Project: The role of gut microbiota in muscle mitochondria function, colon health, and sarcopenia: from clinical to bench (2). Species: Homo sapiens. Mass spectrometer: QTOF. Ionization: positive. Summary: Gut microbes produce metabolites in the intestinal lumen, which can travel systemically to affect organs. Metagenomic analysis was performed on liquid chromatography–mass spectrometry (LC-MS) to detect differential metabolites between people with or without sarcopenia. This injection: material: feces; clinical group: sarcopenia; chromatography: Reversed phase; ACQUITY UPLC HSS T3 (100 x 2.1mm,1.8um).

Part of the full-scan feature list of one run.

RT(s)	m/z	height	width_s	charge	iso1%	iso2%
115	249.126	6.1e2	6	-	-	-
115	266.108	5.7e2	4	-	-	-
115	100.944	4.7e2	45	-	-	-
115	342.156	4.1e2	2	-	-	-
115	240.133	3.8e2	2	-	-	-
115	268.154	3.8e2	2	-	-	-
115	118.086	3.5e2	6	-	-	-
115	231.170	3.0e2	2	-	-	-
115	192.962	3.0e2	2	-	-	-
115	281.149	1.4e3	4	-	-	-
115	203.091	9.3e2	7	-	-	-
115	155.070	5.8e2	8	-	-	-
115	239.101	5.5e2	5	-	-	-
115	308.171	5.0e2	4	-	-	-
115	332.181	4.8e2	9	-	-	-
115	265.117	4.5e2	4	-	-	-
115	78.023	3.7e2	7	-	-	-
115	243.170	3.4e2	2	-	-	-
115	272.161	3.0e2	4	-	-	-
116	238.118	1.7e3	3	-	-	-
116	258.217	1.5e3	4	-	-	-
116	277.127	1.0e3	3	-	-	-
116	255.144	9.6e2	3	-	-	-
116	317.181	4.4e2	6	-	-	-
116	337.140	4.1e2	2	-	-	-
116	171.981	3.6e2	22	-	-	-
116	247.112	3.4e2	4	-	-	-
116	303.163	3.2e2	3	-	-	-
116	136.076	2.8e2	3	-	-	-
116	215.989	2.6e2	6	-	-	-
116	290.170	9.0e2	4	-	-	-
116	195.149	7.4e2	5	-	-	-
116	269.113	3.5e2	7	-	-	-
116	95.049	2.7e2	4	-	-	-
117	180.102	1.7e3	4	-	-	-
117	134.096	8.2e2	3	-	-	-
117	164.071	5.1e2	9	-	-	-
117	82.065	9.6e2	4	-	-	-
117	195.112	7.6e2	4	-	-	-
117	211.118	7.1e2	4	-	-	-
117	86.061	6.4e2	8	-	-	-
117	173.129	4.9e2	3	-	-	-
117	201.018	4.7e2	3	-	-	-
117	213.007	4.7e2	2	-	-	-
117	322.142	3.2e2	3	-	-	-
118	273.029	1.2e3	4	-	-	-
118	69.516	7.7e2	4	-	-	-
118	112.991	6.1e2	4	-	-	-
118	214.016	5.4e2	3	-	-	-
118	390.653	5.4e2	9	2	53	-
118	182.066	5.0e2	3	-	-	-
118	280.046	3.8e2	2	-	-	-
118	780.295	3.1e2	3	-	-	-
118	143.118	9.4e2	3	-	-	-
118	165.136	8.9e2	7	-	-	-
118	282.192	5.8e2	3	-	-	-
118	274.176	4.6e2	3	-	-	-
118	252.123	4.5e2	2	-	-	-
118	237.096	4.0e2	3	-	-	-
118	141.005	2.6e2	4	-	-	-
119	223.144	1.6e3	8	-	-	-
119	140.107	8.0e2	3	-	-	-
119	126.091	6.2e2	2	-	-	-
119	235.107	4.5e2	10	-	-	-
119	157.133	4.3e2	3	-	-	-
119	187.978	4.1e2	3	-	-	-
119	267.134	3.7e2	6	-	-	-
119	263.103	1.7e3	4	-	-	-
119	247.129	4.2e2	4	-	-	-
119	273.108	3.8e2	15	-	-	-
120	332.149	8.7e2	4	-	-	-
120	260.160	6.3e2	4	-	-	-
120	260.092	6.2e2	3	-	-	-
120	169.085	5.4e2	4	-	-	-
120	96.962	3.7e2	12	-	-	-
120	341.135	3.6e2	4	-	-	-
120	271.165	3.5e2	3	-	-	-
120	115.954	3.3e2	8	-	-	-
120	251.102	3.2e2	3	-	-	-
120	87.925	2.9e2	5	-	-	-
120	70.943	2.8e2	6	-	-	-
120	218.925	2.3e2	4	-	-	-
120	279.135	1.4e3	8	-	-	-
120	197.128	6.3e2	11	-	-	-
120	394.176	5.2e2	17	-	-	-
120	249.082	4.7e2	4	-	-	-
120	142.123	3.6e2	2	-	-	-
120	633.291	3.0e2	8	-	-	-
121	180.063	5.5e2	13	-	-	-
121	122.964	4.9e2	90	-	-	-
121	371.191	3.9e2	14	-	-	-
121	159.150	3.9e2	3	-	-	-
121	297.146	3.7e2	4	-	-	-
121	448.204	9.9e2	5	-	-	-
121	211.108	8.2e2	2	-	-	-
121	118.086	6.3e2	4	-	-	-
121	112.075	4.5e2	7	-	-	-
121	226.107	3.1e2	3	-	-	-
121	233.080	3.0e2	2	-	-	-
122	198.099	9.3e2	5	-	-	-
122	170.996	7.8e2	4	-	-	-
122	208.133	5.2e2	6	-	-	-
122	207.112	5.0e2	2	-	-	-
122	225.121	4.4e2	3	-	-	-
122	89.060	3.7e2	2	-	-	-
122	223.106	3.5e2	2	-	-	-
122	128.951	3.4e2	6	-	-	-
122	209.129	3.3e2	6	-	-	-
122	347.191	3.3e2	4	-	-	-
122	100.973	2.9e2	3	-	-	-
122	393.200	7.8e2	3	-	-	-
122	142.086	7.6e2	5	-	-	-
122	332.181	5.3e2	3	-	-	-
122	332.218	4.7e2	3	-	-	-
122	200.022	3.3e2	13	-	-	-
123	277.191	6.7e2	4	-	-	-
123	158.937	5.0e2	55	-	-	-
123	245.983	3.0e2	2	-	-	-
123	197.092	1.2e3	5	-	-	-
123	196.097	1.2e3	5	-	-	-
123	273.191	1.1e3	3	-	-	-
123	90.056	1.0e3	3	-	-	-
123	461.210	7.5e2	2	-	-	-
123	401.189	4.9e2	2	-	-	-
123	219.075	4.2e2	3	-	-	-
123	308.196	3.6e2	2	-	-	-
123	87.044	3.2e2	3	-	-	-
123	222.076	2.5e2	3	-	-	-
124	258.068	2.0e3	3	-	-	-
124	84.081	1.4e3	11	-	-	-
124	202.107	1.2e3	3	-	-	-
124	316.223	1.0e3	3	-	-	-
124	186.148	7.4e2	4	-	-	-
124	184.097	6.9e2	3	-	-	-
124	254.149	5.9e2	3	-	-	-
124	102.091	3.9e2	5	-	-	-
124	259.077	2.5e2	2	-	-	-
124	467.209	1.1e3	14	-	-	-
124	215.139	5.4e2	5	-	-	-
124	183.112	5.1e2	6	-	-	-
124	276.133	4.6e2	2	-	-	-
124	222.099	4.4e2	2	-	-	-
124	299.169	4.3e2	3	-	-	-
124	387.187	3.9e2	3	-	-	-
124	328.177	3.2e2	2	-	-	-
125	144.102	7.0e2	4	-	-	-
125	224.089	3.7e2	3	-	-	-
125	126.091	3.6e2	2	-	-	-
125	269.186	1.4e3	4	-	-	-
125	293.185	1.3e3	4	-	-	-
125	295.201	1.0e3	5	-	-	-
125	273.218	4.5e2	2	-	-	-
125	115.951	3.6e2	4	-	-	-
125	348.176	3.6e2	3	-	-	-
125	91.055	3.1e2	4	-	-	-
126	253.118	4.8e2	4	-	-	-
126	234.124	4.6e2	5	-	-	-
126	78.023	4.2e2	4	-	-	-
126	262.981	2.5e2	3	-	-	-
126	295.165	1.7e3	4	-	-	-
126	204.069	1.2e3	2	-	-	-
126	330.100	8.4e2	3	-	-	-
126	297.144	4.2e2	3	-	-	-
126	137.061	4.2e2	8	-	-	-
126	114.092	3.5e2	12	-	-	-
127	302.207	9.4e2	4	-	-	-
127	345.212	5.2e2	3	-	-	-
127	254.102	1.1e3	4	-	-	-
127	325.175	1.1e3	3	-	-	-
127	247.129	6.1e2	3	-	-	-
127	239.091	3.5e2	22	-	-	-
127	100.944	3.2e2	9	-	-	-
127	390.653	2.7e2	5	-	-	-
128	376.153	5.1e2	4	-	-	-
128	312.195	4.7e2	2	-	-	-
128	290.170	2.7e2	2	-	-	-
128	259.176	4.1e2	2	-	-	-
128	309.037	3.9e2	2	-	-	-
128	239.141	3.5e2	4	-	-	-
128	280.128	2.9e2	5	-	-	-
129	311.073	2.0e3	3	-	-	-
129	127.039	1.3e3	8	-	-	-
129	306.118	9.7e2	3	-	-	-
129	68.994	6.6e2	90	-	-	-
129	253.070	5.6e2	3	-	-	-
129	327.047	5.4e2	2	-	-	-
129	243.086	4.8e2	3	-	-	-
129	203.139	4.5e2	3	-	-	-
129	154.074	1.0e3	3	-	-	-
129	271.129	7.6e2	3	-	-	-
129	273.108	5.3e2	3	-	-	-
129	334.185	5.2e2	6	-	-	-
129	139.086	4.9e2	3	-	-	-
129	228.133	4.1e2	5	-	-	-
129	294.145	4.1e2	5	-	-	-
129	69.515	2.9e2	3	-	-	-
130	323.196	4.5e2	3	-	-	-
130	375.186	4.4e2	4	-	-	-
130	170.080	4.0e2	8	-	-	-
130	371.191	3.7e2	2	-	-	-
130	245.186	1.2e3	3	-	-	-
130	185.103	1.1e3	4	-	-	-
130	332.217	6.0e2	4	-	-	-
130	235.079	5.4e2	2	-	-	-
130	318.166	4.5e2	6	-	-	-
130	87.044	3.3e2	8	-	-	-
130	185.081	3.0e2	5	-	-	-
130	143.070	2.7e2	3	-	-	-
131	72.081	1.6e3	5	-	-	-
131	253.152	1.1e3	3	-	-	-
131	238.071	6.0e2	6	-	-	-
131	540.233	5.1e2	7	-	-	-
131	270.192	5.0e2	6	-	-	-
131	81.034	4.7e2	9	-	-	-
131	387.270	3.9e2	2	-	-	-
131	236.095	3.6e2	4	-	-	-
131	127.956	3.2e2	2	-	-	-
131	165.054	1.7e3	5	-	-	-
131	173.165	1.0e3	3	-	-	-
131	312.201	7.4e2	4	-	-	-
131	307.131	6.8e2	3	-	-	-
131	240.085	5.4e2	4	-	-	-
131	253.116	5.3e2	8	-	-	-
131	359.265	5.3e2	11	-	-	-
131	289.118	4.9e2	4	-	-	-
131	148.060	3.9e2	3	-	-	-
131	272.937	3.9e2	33	-	-	-
131	121.029	3.6e2	2	-	-	-
131	348.175	3.6e2	2	-	-	-
132	701.281	8.9e2	8	-	-	-
132	304.186	5.9e2	3	-	-	-
132	218.102	5.1e2	5	-	-	-
132	219.086	4.0e2	5	-	-	-
132	216.123	4.0e2	2	-	-	-
132	118.086	3.9e2	3	-	-	-
132	331.197	3.6e2	7	-	-	-
132	555.203	2.8e2	4	-	-	-
132	141.091	7.0e2	4	-	-	-
132	69.994	6.1e2	54	-	-	-
132	230.158	5.3e2	15	-	-	-
132	97.065	4.2e2	4	-	-	-
132	141.005	3.0e2	4	-	-	-
132	186.112	2.8e2	2	-	-	-
133	111.044	5.5e2	6	-	-	-
133	95.061	5.3e2	2	-	-	-
133	274.176	4.5e2	4	-	-	-
133	182.081	3.9e2	2	-	-	-
133	197.126	3.6e2	2	-	-	-
133	61.527	3.3e2	4	-	-	-
133	209.079	3.2e2	4	-	-	-
133	281.113	1.9e3	3	-	-	-
133	293.185	1.2e3	4	-	-	-
133	541.245	7.9e2	8	-	-	-
133	194.038	5.6e2	5	-	-	-
133	155.070	4.5e2	12	-	-	-
133	219.112	4.4e2	5	-	-	-
133	226.106	3.1e2	4	-	-	-
134	255.133	1.4e3	3	-	-	-
134	116.070	1.1e3	21	-	-	-
134	274.213	1.0e3	3	-	-	-
134	175.123	6.0e2	3	-	-	-
134	148.112	5.7e2	4	-	-	-
134	199.096	4.5e2	8	-	-	-
134	139.075	4.4e2	16	-	-	-
134	241.079	3.2e2	2	-	-	-
134	115.954	2.9e2	8	-	-	-
134	276.132	1.1e3	3	-	-	-
134	195.112	1.0e3	5	-	-	-
134	302.207	8.4e2	4	-	-	-
134	53.020	6.5e2	92	-	-	-
134	273.218	5.6e2	2	-	-	-
134	308.196	3.3e2	2	-	-	-
134	142.954	3.1e2	13	-	-	-
135	288.191	1.1e3	3	-	-	-
135	267.133	7.8e2	8	-	-	-
135	346.197	6.5e2	3	-	-	-
135	171.040	6.1e2	2	-	-	-
135	310.172	5.3e2	2	-	-	-
135	100.944	3.0e2	6	-	-	-
135	207.112	1.8e3	3	-	-	-
135	157.084	5.3e2	3	-	-	-
135	299.123	5.1e2	2	-	-	-
136	162.055	1.7e3	3	-	-	-
136	126.091	1.4e3	3	-	-	-
136	282.119	1.4e3	3	-	-	-
136	208.060	1.0e3	3	-	-	-
136	230.043	6.4e2	3	-	-	-
136	143.118	6.1e2	3	-	-	-
136	246.009	3.2e2	2	-	-	-
136	179.154	2.5e2	3	-	-	-
137	249.123	4.1e2	6	-	-	-
137	285.110	3.3e2	6	-	-	-
137	283.167	3.2e2	2	-	-	-
137	336.191	1.8e3	4	1	24	-
137	225.100	9.4e2	3	-	-	-
137	265.118	5.6e2	5	-	-	-
137	138.055	4.5e2	13	-	-	-
137	218.105	4.0e2	2	-	-	-
137	296.161	3.7e2	8	-	-	-
138	259.176	1.3e3	5	-	-	-
138	108.045	9.4e2	4	-	-	-
138	214.094	6.2e2	3	-	-	-
138	371.127	6.0e2	3	-	-	-
138	180.089	5.7e2	3	-	-	-
138	98.962	3.7e2	2	-	-	-
138	211.107	1.9e3	4	-	-	-
138	229.081	1.9e3	3	-	-	-
138	183.112	1.5e3	4	-	-	-
138	253.127	1.2e3	3	-	-	-
138	125.071	1.2e3	4	-	-	-
138	139.086	1.1e3	4	-	-	-
138	167.080	1.0e3	3	-	-	-
138	136.063	9.7e2	4	-	-	-
138	165.066	9.1e2	3	-	-	-
138	257.112	8.2e2	3	-	-	-
138	124.063	8.1e2	4	-	-	-
138	213.087	8.0e2	3	-	-	-
138	223.106	7.2e2	4	-	-	-
138	137.070	6.8e2	3	-	-	-
138	251.137	5.4e2	16	-	-	-
138	193.097	5.2e2	3	-	-	-
138	259.201	4.5e2	5	-	-	-
138	273.108	4.1e2	2	-	-	-
138	226.098	3.1e2	2	-	-	-
138	141.005	2.9e2	4	-	-	-
139	80.050	7.8e2	5	-	-	-
139	270.154	5.2e2	2	-	-	-
139	309.144	4.0e2	8	-	-	-
139	281.149	3.8e2	9	-	-	-
139	179.081	1.7e3	4	-	-	-
139	192.067	1.0e3	4	-	-	-
139	194.117	3.1e2	2	-	-	-
139	241.113	2.9e2	3	-	-	-
140	197.068	1.6e3	3	-	-	-
140	132.048	5.2e2	2	-	-	-
140	332.181	4.2e2	7	-	-	-
140	122.095	3.2e2	4	-	-	-
140	165.054	3.2e2	3	-	-	-
140	274.206	2.9e2	2	-	-	-
140	214.052	6.2e2	3	-	-	-
140	303.134	5.9e2	5	-	-	-
140	105.070	4.6e2	4	-	-	-
140	323.123	4.2e2	2	-	-	-
140	289.090	3.8e2	2	-	-	-
140	86.061	3.7e2	3	-	-	-
140	262.981	2.7e2	5	-	-	-
141	174.059	1.9e3	3	-	-	-
141	367.100	1.2e3	3	-	-	-
141	335.124	9.8e2	3	-	-	-
141	203.139	7.7e2	5	-	-	-
141	378.117	6.1e2	4	-	-	-
141	314.091	5.7e2	3	-	-	-
141	455.213	5.6e2	5	-	-	-
141	345.118	5.5e2	3	-	-	-
141	155.073	4.0e2	2	-	-	-
141	257.150	3.6e2	2	-	-	-
141	111.044	2.7e2	2	-	-	-
141	150.084	7.1e2	3	-	-	-
141	172.134	4.7e2	2	-	-	-
141	164.122	4.6e2	2	-	-	-
141	349.146	3.5e2	2	-	-	-
141	307.129	3.3e2	2	-	-	-
141	240.121	3.2e2	3	-	-	-
142	191.089	1.4e3	3	-	-	-
142	295.129	6.1e2	3	-	-	-
142	287.196	6.1e2	3	-	-	-
142	283.201	5.9e2	3	-	-	-
142	241.081	3.7e2	8	-	-	-
142	207.065	6.1e2	3	-	-	-
142	264.136	3.0e2	2	-	-	-
143	146.060	1.2e3	3	-	-	-
143	144.081	5.9e2	3	-	-	-
143	132.081	5.5e2	3	-	-	-
143	151.075	4.5e2	3	-	-	-
143	209.079	4.4e2	8	-	-	-
143	555.203	3.7e2	7	-	-	-
143	143.071	3.4e2	2	-	-	-
143	254.139	1.4e3	4	-	-	-
143	89.060	7.6e2	2	-	-	-
143	159.092	7.3e2	3	-	-	-
143	133.086	6.6e2	3	-	-	-
143	130.065	6.5e2	3	-	-	-
143	195.064	5.2e2	11	-	-	-
143	169.017	4.9e2	2	-	-	-
143	278.108	4.4e2	2	-	-	-
143	197.118	3.3e2	3	-	-	-
144	387.195	6.5e2	3	-	-	-
144	199.107	5.9e2	2	-	-	-
144	174.148	5.2e2	2	-	-	-
144	146.117	9.6e2	8	-	-	-
144	234.116	3.6e2	4	-	-	-
144	332.180	3.0e2	2	-	-	-
145	153.023	1.8e3	3	-	-	-
145	115.075	1.5e3	3	-	-	-
145	224.115	1.3e3	2	-	-	-
145	185.012	1.2e3	3	-	-	-
145	177.050	1.2e3	3	-	-	-
145	257.112	1.1e3	3	-	-	-
145	69.070	1.1e3	3	-	-	-
145	303.112	8.5e2	2	-	-	-
